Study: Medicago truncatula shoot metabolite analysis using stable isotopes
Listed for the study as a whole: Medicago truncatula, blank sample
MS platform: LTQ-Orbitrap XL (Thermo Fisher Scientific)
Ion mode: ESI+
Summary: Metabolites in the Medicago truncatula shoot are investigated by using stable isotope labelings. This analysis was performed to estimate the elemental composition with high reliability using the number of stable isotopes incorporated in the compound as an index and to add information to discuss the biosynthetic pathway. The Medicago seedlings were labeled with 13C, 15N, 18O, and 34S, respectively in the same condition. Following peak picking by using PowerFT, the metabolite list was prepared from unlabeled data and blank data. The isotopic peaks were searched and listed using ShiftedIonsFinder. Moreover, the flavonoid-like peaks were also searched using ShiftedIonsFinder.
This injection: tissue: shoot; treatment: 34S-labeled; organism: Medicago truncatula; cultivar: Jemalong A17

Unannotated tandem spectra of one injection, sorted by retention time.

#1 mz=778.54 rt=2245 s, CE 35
636.73 100
635.60 65
519.33 57
761.36 54
501.46 37
518.43 23
500.49 23
721.21 22
551.58 18
617.67 16
623.29 15
468.78 14
367.55 13
743.56 13
591.51 11
735.47 11
637.65 10
523.03 9

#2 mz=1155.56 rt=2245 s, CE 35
802.02 100
784.30 93
876.74 76
536.66 75
1021.95 74
846.05 74
1092.67 70
555.64 62
773.53 62
806.71 50
812.57 50
554.29 50
991.51 47
538.62 45
983.36 39
593.51 37
1111.74 37
601.22 35

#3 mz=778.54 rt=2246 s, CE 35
635.61 100
634.62 81
633.63 67
636.65 25
500.39 13
761.45 11
760.44 9
637.85 8
518.26 8
758.54 6
713.76 6
731.84 4
759.31 4
454.77 4
334.27 4
722.40 4
755.12 4
501.41 4

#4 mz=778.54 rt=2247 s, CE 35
635.73 100
681.85 68
636.62 63
500.52 41
501.69 34
519.48 28
637.75 24
523.53 23
761.59 20
518.40 20
605.67 18
735.77 18
309.35 11
733.69 10
297.54 10
514.23 10
638.80 8
436.29 8

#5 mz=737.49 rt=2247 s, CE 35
595.52 100
596.49 15

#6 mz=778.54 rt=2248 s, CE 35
634.61 100
635.64 90
633.61 79
636.58 25
500.54 13
637.61 11
758.31 8
581.91 7
501.51 6
518.99 6
502.44 4
759.22 4
639.97 4
761.34 4
679.20 4
719.20 4
731.28 4
632.54 3

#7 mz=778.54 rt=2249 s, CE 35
636.64 100
681.62 41
761.26 40
637.64 32
519.49 24
581.69 16
237.20 16
497.37 14
735.50 14
439.51 13
501.29 13
635.65 12
747.52 12
572.17 11
485.33 11
421.43 10
524.39 9
710.22 8

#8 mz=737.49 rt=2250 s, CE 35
595.46 100
596.48 14

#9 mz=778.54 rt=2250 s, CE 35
633.58 100
634.56 94
635.62 79
636.72 32
500.45 12
759.37 10
637.92 7
758.15 7
595.28 5
502.18 4
518.60 4
761.56 3
582.14 3
499.59 3
681.72 3
732.57 3

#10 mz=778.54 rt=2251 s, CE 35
636.67 100
761.44 60
519.39 58
733.47 55
635.97 39
639.43 37
518.36 31
500.40 29
501.47 29
637.73 21
609.07 20
735.40 19
617.79 16
719.55 15
356.38 12
533.14 12
543.48 12
496.98 12

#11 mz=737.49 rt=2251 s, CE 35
595.46 100
596.51 15

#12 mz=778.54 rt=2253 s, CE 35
634.72 100
635.63 92
633.56 71
636.67 27
500.47 16
758.45 12
519.11 7
759.21 7
518.31 7
637.53 6
733.58 4
760.39 4
739.08 4
643.36 4
475.68 4
453.13 3
606.09 3
650.07 3

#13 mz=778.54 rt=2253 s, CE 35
636.57 100
518.58 60
500.35 45
733.54 44
761.42 40
519.42 30
637.73 29
501.39 24
681.72 24
635.54 23
522.97 23
721.80 21
445.18 16
719.32 15
617.65 12
611.38 10
762.67 10
750.62 9

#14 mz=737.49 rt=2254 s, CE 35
595.47 100
596.55 16

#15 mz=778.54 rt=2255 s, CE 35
633.60 100
634.53 100
635.57 72
636.67 30
500.46 15
518.40 12
759.54 10
637.75 7
716.01 6
455.36 5
761.53 4
645.33 3
519.54 3

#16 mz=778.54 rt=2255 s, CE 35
636.82 100
501.56 59
635.76 45
500.46 38
519.52 31
761.45 26
719.80 14
487.44 11
733.69 10
681.81 10
693.48 10
439.09 9
486.38 9
577.80 9
617.56 8
449.73 8
518.45 8
394.34 8

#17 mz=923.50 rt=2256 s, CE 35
423.34 100
725.17 85
581.34 66
567.23 36
405.48 25
599.34 21
566.59 18
743.19 17
549.27 10
365.37 8
441.32 6
760.86 5
584.92 5
904.65 5
905.50 5
879.72 3
838.12 3

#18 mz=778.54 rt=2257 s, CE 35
634.73 100
633.56 57
635.70 53
636.63 20
758.08 15
759.30 11
500.52 11
616.86 5
518.29 5
760.65 4
637.56 4
501.48 4
681.67 4
595.39 3

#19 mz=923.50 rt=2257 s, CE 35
725.09 100
581.47 97
423.31 95
567.06 52
743.09 28
599.28 23
405.49 16
441.37 11
549.10 11
566.44 8
585.09 6
365.30 5
760.91 4
904.28 3

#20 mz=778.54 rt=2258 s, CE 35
636.69 100
501.37 72
500.24 49
519.56 48
761.45 32
733.72 26
637.65 24
518.42 19
456.43 17
735.64 16
681.52 13
419.54 13
731.36 13
638.40 13
617.45 13
596.65 12
716.32 11
483.55 11

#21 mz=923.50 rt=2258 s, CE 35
725.10 100
423.37 90
581.39 78
567.08 54
743.09 37
726.10 36
582.46 30
424.45 23
599.29 20
568.12 20
405.33 18
549.16 17
566.44 13
585.24 13
906.56 8
761.95 7
406.45 6
905.59 5

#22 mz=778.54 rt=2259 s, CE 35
633.63 100
634.67 89
635.65 69
636.67 28
758.33 12
518.40 10
500.37 7
754.32 6
497.37 4
617.32 4
727.65 4
279.43 4
696.08 3
519.57 3

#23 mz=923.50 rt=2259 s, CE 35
423.35 100
725.18 97
581.36 77
567.15 55
743.05 30
405.38 20
599.23 17
585.09 10
441.36 10
566.29 10
365.29 8
549.14 7
761.09 3

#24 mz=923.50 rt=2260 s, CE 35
725.08 100
423.33 92
581.32 74
567.00 61
742.99 38
599.39 21
726.23 20
405.37 17
582.38 15
424.29 13
567.93 12
441.16 6
585.02 6
406.45 5
549.24 4

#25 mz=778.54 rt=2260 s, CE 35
636.66 100
635.61 51
500.35 49
501.52 48
681.66 34
761.38 29
519.47 18
518.64 18
733.72 17
721.34 11
637.45 11
705.71 11
651.30 10
453.22 10
735.39 10
604.22 9
727.56 8
455.43 8

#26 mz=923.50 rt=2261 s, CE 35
725.09 100
423.39 71
581.42 62
566.97 58
742.98 30
405.48 17
599.47 14
585.01 8
549.35 6
441.42 5
365.36 3

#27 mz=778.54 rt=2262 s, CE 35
634.60 100
635.57 78
636.63 25
500.32 15
518.29 12
637.55 7
759.16 5
633.37 5
717.00 3

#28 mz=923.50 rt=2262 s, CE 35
725.14 100
423.37 93
581.32 83
566.93 72
726.16 40
582.36 31
568.01 31
743.03 29
585.05 17
405.34 16
424.43 15
744.02 13
599.41 12
549.47 10
761.08 9
365.38 9
586.09 7
906.39 5

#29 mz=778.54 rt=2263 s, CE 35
636.36 100
500.39 60
761.45 52
518.53 31
733.14 31
519.49 27
635.18 23
637.94 22
637.06 21
651.34 21
501.53 20
638.58 19
535.53 15
720.35 12
617.63 12
749.95 11
619.39 11
566.81 9

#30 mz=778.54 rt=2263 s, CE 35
635.67 100
633.62 97
634.67 97
636.65 32
758.35 18
500.55 12
637.53 10
518.42 10
759.50 8
760.26 5
681.41 5
501.51 5
708.21 4
532.37 4
617.62 4
731.60 4
648.40 3

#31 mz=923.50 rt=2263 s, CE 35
423.32 100
725.12 96
581.41 91
566.94 69
743.34 22
599.32 20
405.40 20
441.19 11
742.71 10
549.24 9
584.83 8
365.29 6
905.23 4

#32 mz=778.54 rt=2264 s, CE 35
636.64 100
501.39 43
500.72 32
637.70 31
761.65 23
518.39 20
733.60 19
681.71 19
705.38 19
721.58 17
617.62 15
353.33 13
504.06 12
454.97 10
471.25 10
693.66 10
519.29 10
263.40 10

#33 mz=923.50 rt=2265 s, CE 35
423.37 100
725.19 76
581.38 68
567.00 47
424.48 38
568.07 32
726.25 28
742.91 23
405.42 19
599.23 18
549.13 17
582.44 14
584.96 11
406.33 10
744.00 9
724.54 7
441.32 5
365.41 4

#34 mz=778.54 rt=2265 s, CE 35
634.62 100
633.66 89
635.58 77
758.47 22
636.68 21
500.42 11
637.86 8
597.43 5
519.39 5
518.46 5
760.41 4
617.47 4
501.24 4
733.44 4
455.39 4
616.61 4
666.04 4
681.79 3

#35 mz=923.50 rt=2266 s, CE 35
423.39 100
581.36 85
725.34 72
566.98 69
405.42 29
743.03 29
724.72 28
599.36 17
585.06 11
549.33 9
365.33 9
440.92 7
904.43 5
441.52 5

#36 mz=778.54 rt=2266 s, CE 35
636.64 100
501.49 49
733.64 40
761.48 40
635.47 25
518.32 24
681.66 22
443.40 21
638.68 18
500.40 12
715.83 11
745.43 10
725.52 10
519.42 10
596.50 9
456.05 9
339.57 9
751.69 7

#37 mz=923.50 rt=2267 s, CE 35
423.38 100
725.15 85
581.31 76
567.08 75
726.14 42
568.08 25
424.40 25
582.35 24
405.26 24
743.03 21
599.31 17
441.42 13
549.29 12
406.29 12
811.50 11
584.93 10
365.31 10
744.25 8

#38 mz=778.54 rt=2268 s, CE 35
634.63 100
635.62 74
633.61 70
636.61 24
758.63 20
500.38 19
759.52 9
637.66 6
518.38 5
761.52 4
501.24 3
454.54 3
519.62 3

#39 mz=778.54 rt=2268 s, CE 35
636.69 100
635.68 66
518.70 52
501.54 35
500.67 30
761.66 28
519.53 24
673.17 16
681.44 16
637.80 15
743.38 13
694.44 11
497.40 10
705.73 9
422.71 9
618.58 8
365.36 7
499.66 7

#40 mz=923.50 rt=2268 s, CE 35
423.48 100
725.09 95
581.38 88
567.23 44
405.38 22
599.44 17
743.14 13
566.60 9
549.58 7
742.39 6
876.77 6
441.35 6
761.15 6
548.95 6
422.77 5
806.75 5
905.47 5
584.42 4

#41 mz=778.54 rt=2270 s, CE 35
634.55 100
635.62 75
633.55 67
636.74 25
518.53 18
500.39 12
758.62 11
637.76 7
759.64 6
617.41 5
757.73 5
615.66 4
733.53 4
437.30 4
606.54 3

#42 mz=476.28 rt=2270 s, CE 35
335.33 100
458.17 5

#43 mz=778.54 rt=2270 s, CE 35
636.67 100
501.32 60
761.41 49
519.43 47
637.84 25
735.58 25
500.49 22
469.42 18
441.52 17
373.36 16
518.40 15
472.70 13
487.46 13
654.88 13
523.45 11
681.59 10
551.49 10
455.38 10

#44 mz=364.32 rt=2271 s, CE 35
305.33 100

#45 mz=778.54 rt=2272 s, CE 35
634.62 100
633.63 72
635.56 68
636.60 23
637.64 11
758.29 9
500.42 8
733.07 6
760.60 5
633.02 5
518.35 4
519.47 4

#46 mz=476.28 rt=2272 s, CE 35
335.30 100
458.22 4

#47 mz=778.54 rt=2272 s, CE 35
636.64 100
500.34 77
635.71 71
681.79 51
735.54 48
733.42 47
501.45 42
423.31 36
518.56 35
761.58 29
719.52 28
637.55 20
596.48 17
455.34 16
643.48 16
677.18 15
610.85 15
705.34 14

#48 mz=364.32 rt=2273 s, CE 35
305.33 100
149.14 3

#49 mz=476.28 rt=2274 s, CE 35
335.29 100
336.30 18
458.20 4

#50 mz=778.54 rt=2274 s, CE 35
634.66 100
635.67 96
518.40 28
500.54 21
636.76 20
759.62 14
760.59 6
633.07 6
637.54 5

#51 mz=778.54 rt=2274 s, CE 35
636.70 100
761.55 59
501.39 51
519.32 42
635.93 36
681.75 34
518.36 31
735.75 28
637.57 28
500.51 26
635.23 25
423.42 24
731.39 22
638.26 15
535.31 15
650.41 14
701.29 14
307.52 13

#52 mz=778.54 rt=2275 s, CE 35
634.66 100
633.65 90
635.60 71
636.59 27
500.41 19
758.29 17
518.28 11
732.16 6
637.58 6
519.46 6
760.83 5
717.63 5
595.50 4
617.48 4
759.38 4
723.18 4
761.68 4
733.83 3

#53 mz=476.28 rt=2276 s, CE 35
335.27 100
458.20 5

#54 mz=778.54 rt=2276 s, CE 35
636.76 100
635.62 94
501.48 59
518.44 50
649.76 36
735.48 25
500.45 24
761.64 24
497.39 19
637.63 19
761.00 18
633.61 12
610.53 12
523.46 11
499.70 11
708.01 11
401.31 10
733.65 9

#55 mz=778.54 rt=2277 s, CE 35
634.68 100
635.57 99
633.67 90
636.67 36
500.47 15
760.11 12
758.24 10
761.39 6
518.29 6
637.60 5
681.73 5
615.42 5
759.12 4
726.53 4
543.49 4
735.40 4
523.27 4
373.34 3

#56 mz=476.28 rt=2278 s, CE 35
335.29 100
458.39 4

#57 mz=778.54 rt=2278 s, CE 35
761.34 100
636.72 88
500.59 52
635.59 52
501.44 48
735.50 37
733.56 29
519.43 28
523.56 26
637.68 24
681.54 21
649.34 18
563.63 15
531.68 13
518.59 11
471.38 10
486.32 9
613.93 9

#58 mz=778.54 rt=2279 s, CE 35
634.62 100
635.63 78
633.67 57
636.71 27
633.06 11
616.17 9
500.46 8
637.67 7
758.67 6
759.61 5
518.40 5
498.07 5
617.69 5
731.03 4
549.72 4
755.36 4
501.59 4
502.57 3

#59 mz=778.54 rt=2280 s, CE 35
636.65 100
518.28 45
735.45 37
635.60 26
501.34 23
637.87 21
761.54 21
719.51 19
500.52 19
733.81 18
682.48 14
523.49 13
704.70 10
537.32 9
535.29 9
497.67 8
638.66 8
654.99 8

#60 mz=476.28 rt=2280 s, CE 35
335.26 100
458.26 4

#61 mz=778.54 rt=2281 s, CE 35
634.64 100
635.66 71
633.56 60
636.57 19
758.27 17
500.48 16
518.32 10
637.88 8
759.30 6
761.52 4
618.43 3
714.97 3
519.44 3

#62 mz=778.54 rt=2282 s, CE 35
761.50 100
635.47 99
501.34 91
636.63 83
500.46 60
518.54 53
717.25 47
735.41 42
519.42 24
596.47 23
733.59 21
523.36 21
698.03 21
493.49 16
467.99 15
643.34 14
579.28 14
618.31 12

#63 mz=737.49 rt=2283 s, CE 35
595.44 100
596.48 16

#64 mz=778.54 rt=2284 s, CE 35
635.60 100
634.63 90
633.64 64
636.55 25
758.34 17
759.29 14
518.37 13
500.47 11
760.28 8
637.86 7
519.45 6
595.67 4
761.62 3
689.67 3
735.56 3
760.92 3
616.08 3

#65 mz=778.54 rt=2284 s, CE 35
636.67 100
635.68 63
501.50 41
500.49 35
761.56 32
733.86 28
518.43 26
637.83 19
519.50 18
735.49 13
455.40 8
596.46 8
329.37 8
557.19 7
475.74 6
633.40 6
497.42 6
340.56 6

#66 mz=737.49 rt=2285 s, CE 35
595.45 100
596.54 15

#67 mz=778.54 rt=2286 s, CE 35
635.59 100
634.58 97
633.61 85
636.67 30
518.41 14
758.39 11
759.42 9
500.39 9
442.27 6
732.42 6
255.24 5
617.19 5
455.36 4
761.73 4
604.67 4
648.55 4
760.50 4
733.65 3

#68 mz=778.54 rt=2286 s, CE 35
500.67 100
636.75 84
636.11 74
761.51 67
733.73 67
681.70 63
735.37 59
501.48 51
523.50 46
637.53 37
535.65 28
435.30 27
441.37 19
519.55 18
463.42 16
581.21 14
251.21 14
661.44 14

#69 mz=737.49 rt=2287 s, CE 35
595.40 100
596.54 15

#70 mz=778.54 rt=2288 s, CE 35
634.82 100
633.72 91
635.65 85
636.68 20
758.17 14
500.42 11
637.96 7
759.03 6
759.91 5
455.54 5
650.70 4
670.42 3
518.34 3
760.79 3

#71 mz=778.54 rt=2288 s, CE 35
636.64 100
761.67 99
735.43 47
635.59 43
500.48 42
518.43 41
501.46 34
733.48 31
519.49 25
485.48 19
637.66 19
681.78 18
694.19 12
639.21 11
334.95 11
441.27 11
309.24 10
620.55 9

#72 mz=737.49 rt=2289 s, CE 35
595.45 100
596.46 13

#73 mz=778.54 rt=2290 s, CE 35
634.65 100
635.68 68
633.63 66
636.62 26
518.38 13
500.42 10
758.40 10
637.59 7
448.98 6
760.47 5

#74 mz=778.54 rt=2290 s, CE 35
636.81 100
761.50 39
501.51 35
500.34 35
519.33 33
635.65 31
735.50 26
518.62 19
523.52 17
697.94 13
694.56 11
733.60 8
685.26 8
758.26 7
347.73 6
618.42 6
479.27 6
638.04 5
